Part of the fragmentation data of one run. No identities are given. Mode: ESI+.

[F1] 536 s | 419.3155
strong (>30%): 57.0705 71.0861 85.1016 149.0234

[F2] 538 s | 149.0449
strong (>30%): 73.0476 91.0579 93.0377 121.0285 149.0450
medium (5-30%): 65.0392 75.0267 121.0387

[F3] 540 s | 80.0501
strong (>30%): 53.0029 80.0500
medium (5-30%): 53.9980
weak (<5%): 52.0188

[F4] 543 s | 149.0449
strong (>30%): 73.0474 91.0579 93.0368 121.0285 149.0446
medium (5-30%): 65.0393 75.0268 109.9999 121.0384

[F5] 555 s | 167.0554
strong (>30%): 50.9951 92.9728 121.1010 123.1588 167.0547

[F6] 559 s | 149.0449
strong (>30%): 73.0474 91.0579 93.0377 121.0287 149.0443
medium (5-30%): 65.0392 75.0267 121.0376

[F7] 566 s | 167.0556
strong (>30%): 79.0548 125.1073 167.0559

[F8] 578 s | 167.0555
strong (>30%): 107.0860 121.1012 125.1074 139.1230 167.0555

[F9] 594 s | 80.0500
strong (>30%): 53.0029 80.0500
medium (5-30%): 53.9982
weak (<5%): 67.4398

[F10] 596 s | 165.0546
strong (>30%): 165.0546
medium (5-30%): 122.0365 150.0312
weak (<5%): 79.0549 83.0608 95.0494 107.0131 107.0495 107.0605 109.0649 124.0868 125.0601 135.0444 148.0869

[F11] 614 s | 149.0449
strong (>30%): 73.0474 91.0579 93.0369 121.0286 149.0450
medium (5-30%): 65.0392 75.0266 114.0523 121.0387

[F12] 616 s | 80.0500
strong (>30%): 53.0029 80.0500
medium (5-30%): 53.9981
weak (<5%): 53.0393

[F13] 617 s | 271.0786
strong (>30%): 229.0320 271.0785
medium (5-30%): 219.4193 219.4448
weak (<5%): 62.4520 66.4087 73.6518 75.3026 91.7286 172.3107 264.2509

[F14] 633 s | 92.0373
strong (>30%): 52.0188 89.0025
medium (5-30%): 59.9310 65.0267

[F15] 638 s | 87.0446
strong (>30%): 69.0705 87.0445
medium (5-30%): 53.0029 55.0548 59.0498

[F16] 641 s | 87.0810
strong (>30%): 59.0499 69.0705
medium (5-30%): 53.0029 55.0548 87.0811

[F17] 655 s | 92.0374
strong (>30%): 52.0189
medium (5-30%): 59.9309 65.0263 84.1162 89.0022 90.0009

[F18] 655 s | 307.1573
strong (>30%): 213.0063 214.9857 229.0015 247.0120
medium (5-30%): 197.0116 198.9903 225.0431 230.9803 232.9965 239.0578 241.0379 248.9911 255.0534 257.0327

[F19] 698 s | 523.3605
strong (>30%): 523.3605
medium (5-30%): 57.0706 57.9920 66.0211 69.0706 71.0862 95.0860 385.7452 463.3046

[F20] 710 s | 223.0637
strong (>30%): 219.7363
medium (5-30%): 52.3768 60.1321 61.1030 88.5738 127.1332 143.6358 153.1225 184.7059 223.0648

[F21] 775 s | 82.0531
strong (>30%): 54.0345 55.0379 67.0298 82.0531
medium (5-30%): 55.0315 67.0422
weak (<5%): 53.9982

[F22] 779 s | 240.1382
strong (>30%): 240.1383
medium (5-30%): 57.0706 93.0576 119.0857 184.0759 197.1197 212.1430

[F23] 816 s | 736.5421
strong (>30%): 74.0970
medium (5-30%): 57.0706 383.1401 439.2045 495.2657 551.3270
weak (<5%): 327.0798 607.3924

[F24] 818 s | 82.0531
strong (>30%): 54.0346 55.0379 67.0298 82.0530
weak (<5%): 53.9980

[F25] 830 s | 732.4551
strong (>30%): 124.9375 167.9799 732.4550
medium (5-30%): 81.0701 176.9926 185.9899 226.0218 299.1959 413.2073 435.1883 478.2311 689.4134
weak (<5%): 142.9474 342.3108

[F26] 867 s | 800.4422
strong (>30%): 167.9796 732.4545
medium (5-30%): 124.9376 176.9927 185.9904 299.1957 413.2058 435.1880 478.2299
weak (<5%): 142.9484 226.0214 689.4075 732.5776 732.6076

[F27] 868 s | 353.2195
strong (>30%): 230.1401
medium (5-30%): 124.0871 148.0867 254.1398
weak (<5%): 83.0608 91.9548 112.1451 172.0856 213.1129 230.1620 295.1664

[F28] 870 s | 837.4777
strong (>30%): 329.0265 583.2527 837.4764
medium (5-30%): 270.9861 299.1962 581.2385
weak (<5%): 228.9758 268.7255 286.9811 288.9970 368.2768

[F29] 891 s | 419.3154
strong (>30%): 57.0706 71.0862 85.1017 149.0234

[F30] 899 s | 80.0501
strong (>30%): 53.0029 80.0500
medium (5-30%): 53.9981
weak (<5%): 60.1202

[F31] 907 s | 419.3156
strong (>30%): 57.0706 71.0862 85.1017 149.0234

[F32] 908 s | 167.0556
strong (>30%): 137.1193 167.0554
medium (5-30%): 51.0540 161.8842

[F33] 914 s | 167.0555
strong (>30%): 167.0553
medium (5-30%): 98.1059

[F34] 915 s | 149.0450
strong (>30%): 73.0474 75.0266 91.0578 93.0374 121.0287 149.0444
medium (5-30%): 68.0854 111.0440 121.0388

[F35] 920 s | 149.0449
strong (>30%): 73.0473 75.0265 91.0579 93.0373 121.0288 149.0444
medium (5-30%): 65.0393 115.9706 121.0390

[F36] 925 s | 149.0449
strong (>30%): 73.0473 91.0579 93.0372 149.0446
medium (5-30%): 50.9269 65.0390 75.0268 91.9390 115.9701 121.0287 121.0379

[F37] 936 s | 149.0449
strong (>30%): 73.0474 91.0579 93.0374 121.0286 149.0446
medium (5-30%): 65.0393 67.9402 74.0610 75.0266 115.9705 121.0389 121.0650

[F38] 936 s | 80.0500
strong (>30%): 53.0029 80.0500
medium (5-30%): 50.4886 63.1567 72.4933 76.3895

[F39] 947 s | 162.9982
strong (>30%): 116.9664 139.9822 151.0181
medium (5-30%): 80.9456 97.0081 98.9559 125.0027 133.0079 135.0226 137.0392 145.0079
weak (<5%): 78.9975 105.0701 123.0237

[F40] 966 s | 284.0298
strong (>30%): 269.9777 269.9999
medium (5-30%): 53.0863 83.1507 91.0578 122.7747 230.6926

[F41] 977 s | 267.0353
strong (>30%): 73.0473 91.0578
medium (5-30%): 171.0248 222.9593 222.9824 227.0218 229.0013 252.9840 265.0211
weak (<5%): 59.0323

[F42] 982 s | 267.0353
strong (>30%): 73.0473 91.0578
medium (5-30%): 198.1372 225.0433 227.0214 229.0015 247.0129 252.9833 265.0215 267.0344
weak (<5%): 95.0037 116.9907

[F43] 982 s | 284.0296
strong (>30%): 91.0576 269.9757 269.9987
medium (5-30%): 73.0472 92.0569 93.0549 108.9329 267.9960 275.8779

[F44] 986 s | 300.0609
strong (>30%): 91.0579 269.9969 286.0280
medium (5-30%): 62.0545 204.1187 208.8137 224.8482 300.0633

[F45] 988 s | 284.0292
strong (>30%): 91.0575 269.9762 269.9991
medium (5-30%): 73.0473 92.0570 93.0541 121.9712 152.8962 267.9963

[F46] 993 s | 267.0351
strong (>30%): 73.0473 91.0578
medium (5-30%): 74.0967 221.9642 225.0433 227.0210 229.0018 252.9836 265.0213 267.0342
weak (<5%): 65.9166 218.0108

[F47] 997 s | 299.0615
strong (>30%): 268.9959 285.0276
medium (5-30%): 73.0474 91.0577 93.0546 227.0397 267.0195 283.0486 299.0609
weak (<5%): 225.8870 284.0351

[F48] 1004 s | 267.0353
strong (>30%): 73.0474 91.0579
medium (5-30%): 211.0270 227.0215 229.0010 247.0110 252.0167 252.9841 265.0208
weak (<5%): 50.0282

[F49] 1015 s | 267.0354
strong (>30%): 73.0474 91.0578
medium (5-30%): 227.0226 229.0016 247.0128 252.9830 265.0212
weak (<5%): 86.8769 196.2415

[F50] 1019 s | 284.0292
strong (>30%): 73.0471 91.0578 269.9749 269.9977
medium (5-30%): 77.9894 92.0566 93.0544 257.0861 269.0016

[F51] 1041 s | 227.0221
strong (>30%): 67.5377 73.8460 110.7833 112.5901 113.7345 113.9631 130.4531

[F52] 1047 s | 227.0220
strong (>30%): 89.8759 91.0570 107.1187

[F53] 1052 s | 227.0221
strong (>30%): 221.6061
medium (5-30%): 60.8041 137.6255 184.7097

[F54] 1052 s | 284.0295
strong (>30%): 91.0578 269.9760 269.9983
medium (5-30%): 59.0691 73.0473 92.0570 93.0548 189.8535 228.0410 267.9980

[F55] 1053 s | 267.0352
strong (>30%): 73.0474 91.0578
medium (5-30%): 225.8862 227.0225 229.0003 252.9835 265.0213 267.0345
weak (<5%): 100.9857 211.0271 247.0132

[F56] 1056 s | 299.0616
strong (>30%): 268.9969 285.0281
medium (5-30%): 73.0475 91.0577 93.0545 227.0410 267.0181 283.0493 299.0620
weak (<5%): 75.0445 91.0521 225.0421 278.2799 284.0315

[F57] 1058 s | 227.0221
strong (>30%): 57.9109 69.0704 138.8292

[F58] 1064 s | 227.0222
strong (>30%): 53.3447 61.8324 89.5111 96.5928 112.2501

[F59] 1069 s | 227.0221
strong (>30%): 68.9073 213.0046 221.9762

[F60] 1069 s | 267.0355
strong (>30%): 73.0474 91.0578 229.0014
medium (5-30%): 211.0274 225.0443 227.0223 247.0122 252.9842 265.0208 267.0343
weak (<5%): 61.0921 251.0037

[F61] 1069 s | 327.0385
strong (>30%): 91.0578
medium (5-30%): 73.0474 268.9778 270.9936 285.0095
weak (<5%): 178.8122 317.1689

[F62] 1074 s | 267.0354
strong (>30%): 73.0474 91.0578 229.0011
medium (5-30%): 227.0220 247.0120 252.9834 265.0202 267.0343
weak (<5%): 132.8374 225.0436 251.0043

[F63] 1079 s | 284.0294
strong (>30%): 91.0580 269.9767 269.9996
medium (5-30%): 73.0472 92.0572 93.0545 111.0342 224.8447 224.8665 268.0205

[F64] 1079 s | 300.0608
strong (>30%): 269.9982 286.0285
medium (5-30%): 73.0474 91.0577 137.9328 145.8906 226.0460 284.0493

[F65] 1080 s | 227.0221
strong (>30%): 63.2766 221.9609
medium (5-30%): 50.1789

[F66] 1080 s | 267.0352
strong (>30%): 73.0474 91.0579
medium (5-30%): 225.0413 227.0217 229.0017 247.0116 252.9835 265.0207 267.0347
weak (<5%): 137.0691 146.1044 211.0269 251.0061 264.7793

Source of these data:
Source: Escherichia coli
Instrument: Q Exactive HF
Preparation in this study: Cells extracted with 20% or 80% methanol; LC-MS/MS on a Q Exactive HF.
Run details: genotype: cutA deletion; extract: 80% methanol
Project: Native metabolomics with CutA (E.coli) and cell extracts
